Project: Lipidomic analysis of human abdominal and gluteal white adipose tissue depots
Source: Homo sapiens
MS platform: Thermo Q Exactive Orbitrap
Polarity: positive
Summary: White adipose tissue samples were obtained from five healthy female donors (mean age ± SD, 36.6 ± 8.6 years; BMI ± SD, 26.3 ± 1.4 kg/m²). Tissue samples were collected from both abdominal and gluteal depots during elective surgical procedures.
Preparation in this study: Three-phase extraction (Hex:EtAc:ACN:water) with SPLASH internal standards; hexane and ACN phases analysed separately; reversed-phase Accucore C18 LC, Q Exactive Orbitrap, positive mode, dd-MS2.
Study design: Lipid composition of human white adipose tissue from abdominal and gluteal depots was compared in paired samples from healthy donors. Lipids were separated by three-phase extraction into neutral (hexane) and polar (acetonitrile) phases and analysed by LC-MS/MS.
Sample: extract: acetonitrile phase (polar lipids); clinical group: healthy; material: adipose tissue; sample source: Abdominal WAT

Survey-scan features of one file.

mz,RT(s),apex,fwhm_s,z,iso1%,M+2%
634.5410,673,2.4e5,16,-,-,-
783.6365,673,2.1e5,30,-,-,-
639.4968,673,1.8e5,19,-,-,-
848.5573,673,1.6e5,13,-,-,-
1054.5200,673,1.6e5,19,-,-,-
935.5309,673,1.3e5,16,-,-,-
390.3224,673,1.3e5,783,-,-,-
908.5144,673,1.3e5,16,-,-,-
269.2479,673,9.8e4,476,-,-,-
661.5030,673,9.5e4,30,-,-,-
772.5217,676,4.3e5,13,-,-,-
810.5225,676,2.0e5,11,-,-,-
858.5996,676,1.8e5,16,-,-,-
400.1818,676,1.1e5,113,-,-,-
546.4553,679,2.5e5,11,-,-,-
521.6585,679,1.2e5,283,-,-,-
759.6080,679,1.1e5,16,-,-,-
553.3910,679,1.0e5,129,-,-,-
432.3327,679,9.5e4,27,-,-,-
770.5094,681,3.6e5,16,1,38,-
821.5780,681,1.4e5,22,-,-,-
527.4038,681,1.0e5,24,-,-,-
766.5361,684,4.5e5,13,-,-,-
782.6034,687,4.5e5,19,1,52,-
818.6054,687,4.1e5,16,1,48,-
736.5285,687,1.5e5,11,-,-,-
372.1367,687,1.1e5,544,-,-,-
363.2281,687,8.6e4,35,-,-,-
657.5865,687,7.4e4,19,-,-,-
762.5025,689,3.8e5,11,1,45,-
779.6064,689,2.9e5,11,-,-,-
809.6507,689,2.8e5,27,-,-,-
365.2777,689,2.1e5,57,-,-,-
613.4806,689,2.0e5,11,-,-,-
688.5268,689,1.8e5,11,-,-,-
928.5324,689,1.4e5,11,-,-,-
363.2939,689,8.0e4,390,-,-,-
593.9440,689,7.9e4,19,-,-,-
786.6990,692,3.8e5,16,-,-,-
797.5881,692,3.6e5,16,2,92,-
866.5394,692,3.2e5,16,-,-,-
706.5744,692,2.0e5,19,-,-,-
1012.5428,692,1.7e5,16,-,-,-
550.6293,692,1.6e5,43,-,-,-
689.5359,692,1.4e5,13,-,-,-
255.1597,692,9.5e4,1264,-,-,-
270.2146,692,8.6e4,21,-,-,-
476.3304,692,8.3e4,344,-,-,-
686.5586,698,1.8e5,27,-,-,-
584.3814,698,7.1e4,32,-,-,-
774.5453,703,3.0e5,19,1,46,-
796.5261,703,1.3e5,16,-,-,-
493.1228,703,9.1e4,29,-,-,-
591.4606,706,1.7e5,11,-,-,-
759.6099,706,1.1e5,13,-,-,-
856.5073,708,2.4e5,11,-,-,-
844.6076,708,1.1e5,11,-,-,-
772.5432,711,1.5e5,59,-,-,-
417.3020,711,1.0e5,304,-,-,-
890.7828,711,8.6e4,21,-,-,-
257.1373,711,6.3e4,24,-,-,-
816.5887,714,2.7e5,13,1,53,-
820.6231,714,2.6e5,27,1,50,-
744.6607,714,1.5e5,16,-,-,-
324.2175,714,1.2e5,688,-,-,-
902.5848,714,1.1e5,13,-,-,-
432.2815,714,8.6e4,1115,-,-,-
389.5888,714,8.1e4,24,-,-,-
575.4920,716,3.4e5,13,1,33,-
834.5602,716,1.5e5,13,-,-,-
568.5790,716,1.2e5,11,-,-,-
426.8423,716,8.9e4,24,-,-,-
306.8521,716,8.5e4,32,-,-,-
268.1992,716,8.3e4,32,-,-,-
385.8737,716,7.9e4,264,-,-,-
270.2794,716,7.1e4,24,-,-,-
457.2735,716,6.9e4,27,-,-,-
372.0665,716,6.5e4,32,-,-,-
733.6229,719,3.2e5,19,1,52,-
824.6175,719,1.5e5,13,-,-,-
573.8503,719,9.1e4,29,-,-,-
298.2461,719,7.9e4,32,-,-,-
424.2033,719,6.7e4,24,-,-,-
317.8862,721,8.2e4,299,-,-,-
671.5667,721,7.1e4,13,-,-,-
794.5707,724,2.6e5,11,-,-,-
373.2956,724,7.2e4,102,-,-,-
818.5945,727,3.4e5,19,1,53,-
792.5525,727,3.0e5,13,-,-,-
675.5184,727,1.9e5,29,-,-,-
714.5889,727,7.2e4,11,-,-,-
507.1390,727,6.5e4,11,-,-,-
670.5634,729,1.6e5,45,-,-,-
797.6554,729,1.2e5,29,-,-,-
359.2054,729,8.3e4,127,-,-,-
505.3911,729,8.3e4,57,-,-,-
615.9579,729,7.0e4,62,-,-,-
363.2285,729,6.2e4,19,-,-,-
864.5111,732,3.9e5,11,1,45,-
584.5261,732,3.4e5,16,1,40,-
